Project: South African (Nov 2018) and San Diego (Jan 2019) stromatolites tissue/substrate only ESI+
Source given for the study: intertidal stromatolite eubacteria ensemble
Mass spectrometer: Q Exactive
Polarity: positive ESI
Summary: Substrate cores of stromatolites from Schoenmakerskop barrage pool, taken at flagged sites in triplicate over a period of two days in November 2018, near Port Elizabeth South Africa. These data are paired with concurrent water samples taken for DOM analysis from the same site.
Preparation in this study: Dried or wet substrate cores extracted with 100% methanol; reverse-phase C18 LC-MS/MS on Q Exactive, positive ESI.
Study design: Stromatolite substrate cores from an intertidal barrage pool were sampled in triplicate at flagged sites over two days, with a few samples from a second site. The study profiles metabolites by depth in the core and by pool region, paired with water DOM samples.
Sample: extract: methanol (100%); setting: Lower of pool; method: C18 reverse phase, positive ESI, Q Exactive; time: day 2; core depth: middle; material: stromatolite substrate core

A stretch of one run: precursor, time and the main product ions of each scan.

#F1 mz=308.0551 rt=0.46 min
126.0244 -> 12
170.0142 -> 3
170.0742 -> 2
185.0979 -> 100
229.0879 -> 22
308.0562 -> 4

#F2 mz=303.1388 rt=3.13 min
90.9765 -> 3
212.1068 -> 3
214.1221 -> 5
215.0816 -> 4
228.0885 -> 5
229.0964 -> 5
229.1335 -> 11
243.1131 -> 30
257.1283 -> 80
260.0945 -> 4
285.1235 -> 100

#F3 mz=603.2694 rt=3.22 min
103.8998 -> 4
131.0018 -> 12
133.0098 -> 4
149.0121 -> 16
191.0231 -> 6
203.0217 -> 6
217.0381 -> 6
233.0332 -> 5
269.1021 -> 4
293.0542 -> 16
331.1585 -> 12
349.1699 -> 18
351.1835 -> 11
367.1778 -> 9
603.2685 -> 100

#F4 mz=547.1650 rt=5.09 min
118.0240 -> 2
283.9738 -> 3
374.1156 -> 3
383.1137 -> 3
397.1349 -> 15
398.1427 -> 21
411.2137 -> 3
425.1274 -> 5
473.1664 -> 4
474.1692 -> 3
490.1663 -> 10
491.1746 -> 46
502.1675 -> 3
518.1600 -> 4
519.1700 -> 100
547.1637 -> 98

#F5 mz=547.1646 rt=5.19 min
107.0492 -> 2
385.2045 -> 2
396.1241 -> 3
397.1333 -> 10
398.1406 -> 15
412.1202 -> 2
425.1272 -> 3
426.1344 -> 2
473.1662 -> 3
489.1575 -> 2
490.1670 -> 7
491.1743 -> 38
502.1630 -> 2
518.1581 -> 6
519.1698 -> 77
547.1634 -> 100

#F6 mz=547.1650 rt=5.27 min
234.7743 -> 4
322.9475 -> 4
397.1315 -> 10
398.1418 -> 11
411.2129 -> 8
444.0708 -> 4
490.1656 -> 6
491.1758 -> 34
519.1686 -> 82
547.1631 -> 100

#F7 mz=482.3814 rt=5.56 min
379.3182 -> 31
395.3132 -> 100
482.3816 -> 40

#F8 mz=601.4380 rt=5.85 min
291.0246 -> 6
325.2047 -> 24
327.2214 -> 25
339.2206 -> 25
350.8382 -> 7
351.8241 -> 6
393.2715 -> 7
395.1155 -> 6
535.4036 -> 10
537.4181 -> 11
553.4116 -> 21
555.4293 -> 100
601.4344 -> 17

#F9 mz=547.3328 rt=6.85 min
83.0491 -> 4
111.0439 -> 98
194.9992 -> 25
251.0255 -> 17
269.0363 -> 100
547.3276 -> 2

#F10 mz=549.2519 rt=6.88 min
111.0438 -> 10
112.0474 -> 5
145.9546 -> 2
194.9989 -> 3
237.1505 -> 2
269.0363 -> 4
270.0405 -> 4
420.2309 -> 3
421.2362 -> 8
433.2007 -> 4
438.2851 -> 2
447.2205 -> 2
493.2611 -> 7
519.9586 -> 3
521.2538 -> 22
549.2488 -> 100

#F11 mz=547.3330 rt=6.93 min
83.0491 -> 4
111.0439 -> 100
194.9994 -> 30
251.0260 -> 19
269.0363 -> 89
547.3337 -> 3

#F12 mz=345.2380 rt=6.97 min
81.0699 -> 10
95.0854 -> 12
97.1010 -> 8
109.1011 -> 5
123.1171 -> 3
249.8892 -> 4
345.2376 -> 100
